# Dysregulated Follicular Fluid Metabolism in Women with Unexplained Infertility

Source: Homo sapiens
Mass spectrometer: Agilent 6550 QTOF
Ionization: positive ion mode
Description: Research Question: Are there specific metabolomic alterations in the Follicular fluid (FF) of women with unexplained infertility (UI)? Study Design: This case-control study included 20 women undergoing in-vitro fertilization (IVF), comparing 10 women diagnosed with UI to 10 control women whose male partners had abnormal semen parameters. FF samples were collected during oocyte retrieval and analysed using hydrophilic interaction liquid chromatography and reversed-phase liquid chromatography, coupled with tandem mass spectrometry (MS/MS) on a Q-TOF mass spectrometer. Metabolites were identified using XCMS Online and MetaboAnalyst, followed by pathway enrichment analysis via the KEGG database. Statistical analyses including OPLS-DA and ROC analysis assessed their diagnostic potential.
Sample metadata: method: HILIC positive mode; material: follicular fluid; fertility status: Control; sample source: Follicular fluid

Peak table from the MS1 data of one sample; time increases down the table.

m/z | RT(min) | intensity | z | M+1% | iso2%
125.0697 | 7.28 | 2.7e3 | - | - | -
564.3121 | 7.28 | 2.7e3 | - | - | -
505.2748 | 7.28 | 2.7e3 | - | - | -
569.3611 | 7.28 | 2.6e3 | - | - | -
161.0899 | 7.28 | 2.6e3 | - | - | -
371.2136 | 7.28 | 2.5e3 | - | - | -
481.3089 | 7.28 | 2.5e3 | - | - | -
192.0728 | 7.28 | 2.4e3 | - | - | -
140.0682 | 7.28 | 2.4e3 | - | - | -
535.2865 | 7.28 | 2.4e3 | - | - | -
610.3142 | 7.28 | 2.3e3 | - | - | -
478.2293 | 7.28 | 2.3e3 | - | - | -
751.4428 | 7.28 | 2.3e3 | - | - | -
347.1222 | 7.28 | 2.3e3 | - | - | -
510.2581 | 7.28 | 2.3e3 | - | - | -
810.4816 | 7.28 | 2.2e3 | - | - | -
533.2680 | 7.28 | 2.2e3 | - | - | -
480.2828 | 7.28 | 2.2e3 | - | - | -
410.2403 | 7.28 | 2.2e3 | - | - | -
548.3159 | 7.28 | 2.1e3 | - | - | -
496.2421 | 7.28 | 2.1e3 | - | - | -
431.1895 | 7.28 | 2.1e3 | - | - | -
330.1446 | 7.28 | 2.1e3 | - | - | -
311.1956 | 7.28 | 2.0e3 | - | - | -
594.3572 | 7.28 | 2.0e3 | - | - | -
524.3160 | 7.28 | 1.9e3 | - | - | -
649.3649 | 7.28 | 1.9e3 | - | - | -
590.3262 | 7.28 | 1.9e3 | - | - | -
111.0893 | 7.28 | 1.7e3 | - | - | -
420.2602 | 7.28 | 1.7e3 | - | - | -
187.1428 | 7.28 | 1.7e3 | - | - | -
664.4056 | 7.28 | 1.6e3 | - | - | -
692.4051 | 7.28 | 1.6e3 | - | - | -
186.0962 | 7.33 | 8.4e3 | - | - | -
234.0727 | 7.33 | 7.9e3 | - | - | -
332.1596 | 7.33 | 3.4e3 | - | - | -
152.0691 | 7.33 | 2.1e3 | - | - | -
142.0847 | 7.38 | 5.4e3 | - | - | -
417.0457 | 7.38 | 4.8e3 | - | - | -
340.1220 | 7.38 | 3.6e3 | - | - | -
459.1857 | 7.49 | 7.0e3 | - | - | -
360.1543 | 7.49 | 2.4e3 | - | - | -
439.1866 | 7.54 | 8.3e3 | - | - | -
462.1648 | 7.54 | 6.2e3 | - | - | -
146.0797 | 7.54 | 5.3e3 | - | - | -
476.1563 | 7.54 | 4.3e3 | - | - | -
312.1918 | 7.59 | 6.6e3 | - | - | -
367.1606 | 7.59 | 4.8e3 | - | - | -
367.2002 | 7.59 | 2.1e3 | - | - | -
396.1716 | 7.63 | 6.5e3 | 1 | 21 | -
399.2230 | 7.63 | 5.8e3 | - | - | -
247.0903 | 7.63 | 4.8e3 | - | - | -
166.0516 | 7.63 | 4.3e3 | - | - | -
273.1413 | 7.63 | 4.2e3 | - | - | -
537.1339 | 7.63 | 4.1e3 | - | - | -
291.1498 | 7.63 | 4.1e3 | - | - | -
431.2091 | 7.63 | 3.5e3 | - | - | -
164.0354 | 7.63 | 3.3e3 | - | - | -
451.2151 | 7.63 | 3.2e3 | - | - | -
143.1159 | 7.63 | 2.9e3 | - | - | -
559.1193 | 7.63 | 2.2e3 | - | - | -
575.2681 | 7.63 | 1.9e3 | - | - | -
357.2082 | 7.63 | 1.7e3 | - | - | -
299.0404 | 7.70 | 6.5e3 | - | - | -
472.1671 | 7.70 | 5.1e3 | - | - | -
601.1024 | 7.70 | 5.0e3 | - | - | -
331.1430 | 7.70 | 4.7e3 | - | - | -
427.2282 | 7.70 | 4.0e3 | - | - | -
360.1723 | 7.70 | 3.7e3 | - | - | -
416.1988 | 7.70 | 3.6e3 | - | - | -
319.1215 | 7.70 | 3.4e3 | - | - | -
576.2684 | 7.70 | 3.1e3 | - | - | -
388.1471 | 7.70 | 3.0e3 | - | - | -
409.2421 | 7.70 | 2.9e3 | - | - | -
327.1705 | 7.70 | 1.9e3 | - | - | -
327.2014 | 7.70 | 1.9e3 | - | - | -
158.0854 | 7.74 | 8.0e3 | - | - | -
487.1705 | 7.74 | 7.6e3 | - | - | -
338.1709 | 7.74 | 6.7e3 | - | - | -
115.0850 | 7.74 | 6.0e3 | - | - | -
381.1839 | 7.74 | 5.0e3 | - | - | -
341.0243 | 7.74 | 3.1e3 | - | - | -
114.0544 | 7.74 | 2.8e3 | - | - | -
317.1118 | 7.74 | 1.8e3 | - | - | -
101.1059 | 7.74 | 1.8e3 | - | - | -
246.1312 | 7.74 | 1.8e3 | - | - | -
410.2100 | 7.74 | 1.5e3 | - | - | -
188.0895 | 7.79 | 8.5e3 | - | - | -
133.0957 | 7.79 | 3.6e3 | - | - | -
168.0737 | 7.79 | 3.4e3 | - | - | -
454.1170 | 7.79 | 2.8e3 | - | - | -
139.0486 | 7.79 | 2.4e3 | - | - | -
199.1161 | 7.79 | 2.4e3 | - | - | -
171.0747 | 7.79 | 2.2e3 | - | - | -
276.1405 | 7.79 | 1.6e3 | - | - | -
131.0872 | 7.79 | 1.2e3 | - | - | -
251.0321 | 7.86 | 4.9e3 | - | - | -
276.0932 | 7.86 | 4.5e3 | - | - | -
112.0841 | 7.86 | 3.4e3 | - | - | -
419.3109 | 7.86 | 3.2e3 | - | - | -
663.4466 | 7.86 | 2.8e3 | 1 | 49 | -
200.0382 | 7.86 | 2.8e3 | - | - | -
201.0971 | 7.86 | 2.4e3 | - | - | -
253.1118 | 7.86 | 2.4e3 | - | - | -
152.0686 | 7.86 | 1.9e3 | - | - | -
339.0313 | 7.86 | 1.8e3 | - | - | -
197.0985 | 7.86 | 1.7e3 | - | - | -
191.0379 | 7.86 | 1.6e3 | - | - | -
423.1057 | 7.86 | 1.5e3 | - | - | -
104.0692 | 7.86 | 1.1e3 | - | - | -
333.1739 | 7.86 | 1.0e3 | - | - | -
217.0485 | 7.93 | 3.9e3 | - | - | -
346.1391 | 7.93 | 3.3e3 | - | - | -
120.0793 | 7.93 | 2.8e3 | - | - | -
353.2621 | 7.93 | 1.8e3 | - | - | -
188.0695 | 7.93 | 1.7e3 | - | - | -
381.2940 | 7.93 | 1.7e3 | - | - | -
165.0554 | 7.93 | 1.3e3 | - | - | -
169.0608 | 7.93 | 1.3e3 | - | - | -
133.0591 | 7.93 | 1.2e3 | - | - | -
169.0941 | 7.93 | 1.2e3 | - | - | -
287.1040 | 7.93 | 1.0e3 | - | - | -
350.7401 | 7.93 | 9.6e2 | - | - | -
392.1983 | 7.93 | 7.6e2 | - | - | -
338.3381 | 7.99 | 8.4e3 | 1 | 25 | -
255.0951 | 7.99 | 6.1e3 | - | - | -
250.9849 | 7.99 | 5.6e3 | - | - | -
413.0991 | 7.99 | 5.1e3 | - | - | -
281.0285 | 7.99 | 4.4e3 | - | - | -
331.1077 | 7.99 | 4.2e3 | - | - | -
361.0910 | 7.99 | 3.2e3 | - | - | -
226.0687 | 7.99 | 3.2e3 | - | - | -
216.0597 | 7.99 | 3.0e3 | - | - | -
171.0456 | 7.99 | 2.9e3 | - | - | -
228.0851 | 7.99 | 2.5e3 | - | - | -
120.0100 | 7.99 | 2.4e3 | - | - | -
210.0746 | 7.99 | 2.3e3 | - | - | -
313.0347 | 7.99 | 2.3e3 | - | - | -
118.0637 | 7.99 | 2.1e3 | - | - | -
123.0534 | 7.99 | 2.1e3 | - | - | -
129.0350 | 7.99 | 2.0e3 | - | - | -
180.0646 | 7.99 | 1.9e3 | - | - | -
144.0636 | 7.99 | 1.8e3 | - | - | -
180.0836 | 7.99 | 1.8e3 | - | - | -
417.0079 | 7.99 | 1.6e3 | - | - | -
136.0745 | 7.99 | 1.6e3 | - | - | -
179.0813 | 7.99 | 1.6e3 | - | - | -
182.0800 | 7.99 | 1.5e3 | - | - | -
294.1503 | 7.99 | 1.4e3 | - | - | -
238.9822 | 7.99 | 1.4e3 | - | - | -
353.1263 | 7.99 | 1.3e3 | - | - | -
127.0375 | 7.99 | 1.3e3 | - | - | -
126.0535 | 7.99 | 1.3e3 | - | - | -
118.9964 | 7.99 | 1.3e3 | - | - | -
280.0316 | 7.99 | 1.3e3 | - | - | -
144.0401 | 7.99 | 1.3e3 | - | - | -
313.2702 | 7.99 | 1.2e3 | - | - | -
199.0761 | 7.99 | 1.2e3 | - | - | -
146.0583 | 7.99 | 1.2e3 | - | - | -
305.0650 | 7.99 | 1.2e3 | - | - | -
256.8180 | 7.99 | 1.0e3 | - | - | -
254.8201 | 7.99 | 9.0e2 | - | - | -
109.0272 | 7.99 | 8.6e2 | - | - | -
218.1707 | 7.99 | 8.6e2 | - | - | -
294.7786 | 7.99 | 8.1e2 | - | - | -
491.0757 | 8.06 | 2.7e3 | - | - | -
122.0797 | 8.06 | 2.5e3 | - | - | -
260.0719 | 8.06 | 2.5e3 | - | - | -
106.0636 | 8.06 | 2.1e3 | - | - | -
166.0847 | 8.06 | 1.7e3 | - | - | -
164.0687 | 8.06 | 1.7e3 | - | - | -
302.0686 | 8.06 | 1.7e3 | - | - | -
132.0156 | 8.06 | 1.5e3 | - | - | -
106.0485 | 8.06 | 1.3e3 | - | - | -
186.0735 | 8.06 | 1.2e3 | - | - | -
255.0341 | 8.06 | 9.0e2 | - | - | -
120.9934 | 8.06 | 6.5e2 | - | - | -
527.1526 | 8.12 | 8.3e3 | - | - | -
282.1151 | 8.12 | 7.3e3 | - | - | -
522.1978 | 8.12 | 2.7e3 | - | - | -
325.1104 | 8.12 | 1.7e3 | - | - | -
263.1409 | 8.12 | 1.0e3 | - | - | -
346.2186 | 8.19 | 1.1e3 | - | - | -
193.0110 | 8.25 | 6.0e2 | - | - | -
242.1224 | 8.25 | 5.3e2 | - | - | -
259.0902 | 8.33 | 3.3e3 | - | - | -
268.1002 | 8.33 | 3.2e3 | - | - | -
232.0793 | 8.33 | 2.3e3 | - | - | -
211.0687 | 8.33 | 1.5e3 | - | - | -
201.0901 | 8.33 | 1.3e3 | - | - | -
162.0591 | 8.33 | 7.9e2 | - | - | -
715.0571 | 8.33 | 6.6e2 | - | - | -
277.1361 | 8.40 | 3.2e3 | - | - | -
259.1258 | 8.40 | 1.7e3 | - | - | -
780.4379 | 8.40 | 4.2e2 | - | - | -
293.1792 | 8.48 | 3.7e3 | - | - | -
173.1372 | 8.48 | 3.3e3 | - | - | -
217.1273 | 8.48 | 3.0e3 | - | - | -
114.0908 | 8.48 | 1.9e3 | - | - | -
231.0811 | 8.48 | 8.8e2 | - | - | -
278.1163 | 8.48 | 7.9e2 | - | - | -
234.1304 | 8.48 | 7.5e2 | - | - | -
332.1432 | 8.55 | 4.4e3 | - | - | -
344.2051 | 8.55 | 8.2e2 | - | - | -
396.7582 | 8.55 | 4.8e2 | - | - | -
347.1395 | 8.55 | 4.7e2 | - | - | -
333.1414 | 8.62 | 1.9e3 | - | - | -
127.0477 | 8.62 | 1.7e3 | - | - | -
252.0810 | 8.62 | 1.2e3 | - | - | -
151.0217 | 8.62 | 7.6e2 | - | - | -
292.1532 | 8.62 | 7.1e2 | - | - | -
680.4765 | 8.62 | 4.5e2 | - | - | -
269.1215 | 8.70 | 6.5e3 | - | - | -
247.1381 | 8.70 | 8.1e2 | - | - | -
236.9259 | 8.70 | 7.5e2 | - | - | -
689.2040 | 8.70 | 5.9e2 | - | - | -
290.0692 | 8.77 | 5.4e2 | - | - | -
168.1106 | 8.77 | 5.2e2 | - | - | -
499.0506 | 8.77 | 3.9e2 | - | - | -
250.0830 | 8.85 | 2.9e3 | - | - | -
457.1987 | 8.92 | 2.2e3 | - | - | -
144.9800 | 8.92 | 4.4e2 | - | - | -
358.1338 | 8.99 | 5.1e3 | - | - | -
333.1771 | 8.99 | 7.4e2 | - | - | -
203.1030 | 8.99 | 6.5e2 | - | - | -
456.7125 | 8.99 | 5.6e2 | - | - | -
204.0414 | 9.09 | 5.9e3 | - | - | -
274.1368 | 9.09 | 4.5e3 | - | - | -
256.1262 | 9.09 | 3.9e3 | - | - | -
220.1135 | 9.09 | 3.9e3 | 1 | 18 | 15
190.0949 | 9.09 | 3.4e3 | - | - | -
282.1060 | 9.09 | 3.4e3 | - | - | -
364.9320 | 9.09 | 1.7e3 | - | - | -
422.1008 | 9.09 | 1.1e3 | - | - | -
287.1026 | 9.09 | 9.4e2 | - | - | -
222.8854 | 9.09 | 8.2e2 | - | - | -
242.0971 | 9.09 | 7.0e2 | - | - | -
168.9758 | 9.09 | 6.7e2 | - | - | -
263.0109 | 9.14 | 5.7e3 | - | - | -
306.9738 | 9.14 | 4.7e3 | - | - | -
284.9917 | 9.14 | 4.6e3 | - | - | -
151.9815 | 9.14 | 2.7e3 | - | - | -
471.2139 | 9.14 | 2.6e3 | - | - | -
120.0104 | 9.14 | 2.1e3 | - | - | -
359.0047 | 9.14 | 2.0e3 | 1 | 31 | -
152.0782 | 9.14 | 1.9e3 | - | - | -
340.9951 | 9.14 | 1.8e3 | - | - | -
139.0229 | 9.14 | 1.6e3 | - | - | -
152.0501 | 9.14 | 1.3e3 | - | - | -
265.0021 | 9.14 | 9.8e2 | - | - | -
181.0842 | 9.14 | 8.5e2 | - | - | -
260.0924 | 9.14 | 8.4e2 | - | - | -
538.5331 | 9.14 | 8.0e2 | - | - | -
230.1371 | 9.14 | 7.5e2 | - | - | -
122.0295 | 9.14 | 7.3e2 | - | - | -
340.1080 | 9.14 | 7.1e2 | - | - | -
417.1755 | 9.14 | 7.0e2 | - | - | -
490.2632 | 9.14 | 5.8e2 | - | - | -
244.1174 | 9.14 | 5.2e2 | - | - | -
132.0714 | 9.23 | 2.1e3 | - | - | -
132.0159 | 9.23 | 1.4e3 | - | - | -
169.0653 | 9.23 | 7.3e2 | - | - | -
508.2747 | 9.23 | 5.9e2 | - | - | -
183.1101 | 9.23 | 5.6e2 | - | - | -
426.2071 | 9.23 | 5.0e2 | - | - | -
360.0942 | 9.29 | 1.3e3 | - | - | -
267.1339 | 9.29 | 1.0e3 | - | - | -
155.0499 | 9.29 | 8.5e2 | - | - | -
327.2494 | 9.29 | 8.4e2 | - | - | -
523.2874 | 9.29 | 7.9e2 | - | - | -
327.1706 | 9.29 | 7.8e2 | - | - | -
450.2343 | 9.29 | 6.1e2 | - | - | -
319.0752 | 9.29 | 5.7e2 | - | - | -
229.0961 | 9.29 | 4.8e2 | - | - | -
170.0584 | 9.38 | 2.5e3 | - | - | -
251.0325 | 9.38 | 2.1e3 | - | - | -
333.1054 | 9.38 | 1.9e3 | - | - | -
259.1089 | 9.38 | 1.4e3 | - | - | -
174.0628 | 9.38 | 9.6e2 | - | - | -
187.1050 | 9.38 | 9.3e2 | - | - | -
107.0151 | 9.38 | 8.0e2 | - | - | -
339.0319 | 9.38 | 7.8e2 | - | - | -
254.1400 | 9.38 | 7.8e2 | - | - | -
127.0717 | 9.38 | 7.5e2 | - | - | -
256.2606 | 9.38 | 7.4e2 | - | - | -
436.1876 | 9.38 | 6.8e2 | - | - | -
233.1176 | 9.38 | 5.4e2 | - | - | -
181.0586 | 9.44 | 2.2e3 | - | - | -
254.1037 | 9.44 | 2.1e3 | - | - | -
391.2798 | 9.44 | 1.9e3 | - | - | -
537.5301 | 9.44 | 1.8e3 | - | - | -
313.0353 | 9.44 | 1.6e3 | - | - | -
162.0636 | 9.44 | 1.6e3 | - | - | -
269.9731 | 9.44 | 1.0e3 | - | - | -
202.2253 | 9.44 | 9.7e2 | - | - | -
340.1878 | 9.44 | 9.2e2 | - | - | -
246.1317 | 9.44 | 9.1e2 | - | - | -
143.0506 | 9.44 | 8.9e2 | - | - | -
216.0844 | 9.44 | 8.4e2 | - | - | -
369.3802 | 9.44 | 8.2e2 | - | - | -
335.1817 | 9.44 | 8.1e2 | - | - | -
104.0149 | 9.44 | 7.9e2 | - | - | -
203.0802 | 9.44 | 7.3e2 | - | - | -
101.1055 | 9.44 | 6.9e2 | - | - | -
408.1960 | 9.44 | 6.8e2 | - | - | -
398.7562 | 9.44 | 6.4e2 | - | - | -
438.2373 | 9.44 | 5.7e2 | - | - | -
450.6964 | 9.44 | 5.7e2 | - | - | -
640.5317 | 9.44 | 5.7e2 | - | - | -
434.2386 | 9.44 | 5.7e2 | - | - | -
352.7371 | 9.44 | 5.4e2 | - | - | -
139.1287 | 9.44 | 5.4e2 | - | - | -
164.9277 | 9.54 | 7.6e3 | - | - | -
361.0910 | 9.54 | 5.0e3 | 1 | 29 | -
455.1138 | 9.54 | 4.0e3 | 1 | 30 | -
262.0696 | 9.54 | 3.6e3 | - | - | -
219.0940 | 9.54 | 3.3e3 | - | - | -
192.0732 | 9.54 | 3.0e3 | - | - | -
145.0299 | 9.54 | 2.3e3 | - | - | -
260.1092 | 9.54 | 1.4e3 | - | - | -
245.0924 | 9.54 | 1.3e3 | - | - | -
339.1885 | 9.54 | 1.2e3 | - | - | -
420.3147 | 9.54 | 1.1e3 | - | - | -
194.0817 | 9.54 | 9.5e2 | - | - | -
115.0524 | 9.54 | 9.2e2 | - | - | -
454.1183 | 9.54 | 9.0e2 | - | - | -
304.2965 | 9.54 | 8.1e2 | - | - | -
307.1277 | 9.54 | 8.0e2 | - | - | -
423.1069 | 9.54 | 7.9e2 | - | - | -
306.7624 | 9.54 | 7.8e2 | - | - | -
144.0452 | 9.54 | 7.6e2 | - | - | -
201.0731 | 9.54 | 7.6e2 | - | - | -
341.3019 | 9.54 | 7.4e2 | - | - | -
353.2620 | 9.54 | 7.3e2 | - | - | -
488.3886 | 9.54 | 7.1e2 | - | - | -
340.7966 | 9.54 | 6.8e2 | - | - | -
396.7583 | 9.54 | 6.7e2 | - | - | -
334.1413 | 9.54 | 6.5e2 | - | - | -
365.2174 | 9.54 | 6.5e2 | - | - | -
195.0534 | 9.54 | 6.4e2 | - | - | -
129.9923 | 9.54 | 6.3e2 | - | - | -
311.1949 | 9.54 | 6.3e2 | - | - | -
379.1010 | 9.54 | 6.2e2 | - | - | -
143.0610 | 9.54 | 6.2e2 | - | - | -
319.0440 | 9.54 | 6.1e2 | - | - | -
110.0346 | 9.54 | 5.9e2 | - | - | -
614.4785 | 9.54 | 5.8e2 | - | - | -
816.6323 | 9.54 | 5.5e2 | - | - | -
556.4351 | 9.54 | 5.5e2 | - | - | -
121.0753 | 9.60 | 1.0e3 | - | - | -
432.1475 | 9.60 | 8.2e2 | - | - | -
170.1242 | 9.60 | 7.4e2 | - | - | -
338.8014 | 9.60 | 7.3e2 | - | - | -
325.1752 | 9.60 | 7.1e2 | - | - | -
305.1530 | 9.60 | 6.5e2 | - | - | -
658.5044 | 9.60 | 6.1e2 | - | - | -
478.3631 | 9.60 | 5.7e2 | - | - | -
180.9013 | 9.69 | 9.7e2 | - | - | -
158.0376 | 9.69 | 5.5e2 | - | - | -
367.2020 | 9.69 | 4.9e2 | - | - | -
419.9706 | 9.76 | 1.0e3 | - | - | -
186.9093 | 9.76 | 9.2e2 | - | - | -
308.0880 | 9.76 | 8.7e2 | - | - | -
341.9947 | 9.76 | 6.7e2 | - | - | -
318.1878 | 9.86 | 5.0e3 | 1 | 20 | -
195.1467 | 9.86 | 4.6e2 | - | - | -
715.0571 | 9.92 | 7.7e2 | - | - | -
446.0487 | 9.92 | 7.1e2 | - | - | -
244.0905 | 9.92 | 6.6e2 | - | - | -
393.0469 | 9.92 | 5.5e2 | - | - | -
143.0318 | 9.96 | 1.0e3 | - | - | -
348.1003 | 9.96 | 4.8e2 | - | - | -
330.0893 | 10.02 | 9.8e2 | - | - | -
268.1164 | 10.02 | 5.4e2 | - | - | -
381.2142 | 10.02 | 3.9e2 | - | - | -
713.0601 | 10.08 | 9.7e2 | - | - | -
271.1001 | 10.12 | 1.4e3 | - | - | -
216.0413 | 10.12 | 7.3e2 | - | - | -
305.1139 | 10.12 | 5.3e2 | - | - | -
144.0433 | 10.12 | 4.2e2 | - | - | -
298.0496 | 10.14 | 8.9e2 | - | - | -
236.9258 | 10.14 | 8.3e2 | - | - | -
622.3103 | 10.14 | 8.0e2 | - | - | -
188.0679 | 10.14 | 6.3e2 | - | - | -
711.0631 | 10.19 | 7.7e2 | - | - | -
225.1298 | 10.19 | 3.9e2 | - | - | -
810.5479 | 10.26 | 4.5e2 | - | - | -
229.0983 | 10.31 | 6.0e2 | - | - | -
448.0465 | 10.31 | 5.5e2 | - | - | -
176.9593 | 10.33 | 1.3e3 | - | - | -
136.0589 | 10.33 | 6.2e2 | - | - | -
180.0823 | 10.33 | 5.8e2 | - | - | -
135.0456 | 10.40 | 1.9e3 | - | - | -
316.1723 | 10.40 | 1.2e3 | - | - | -
259.1080 | 10.40 | 1.1e3 | - | - | -
321.1206 | 10.40 | 6.9e2 | - | - | -
340.7963 | 10.40 | 5.9e2 | - | - | -
338.7990 | 10.40 | 5.8e2 | - | - | -
200.1000 | 10.46 | 8.1e2 | - | - | -
282.0301 | 10.46 | 4.6e2 | - | - | -
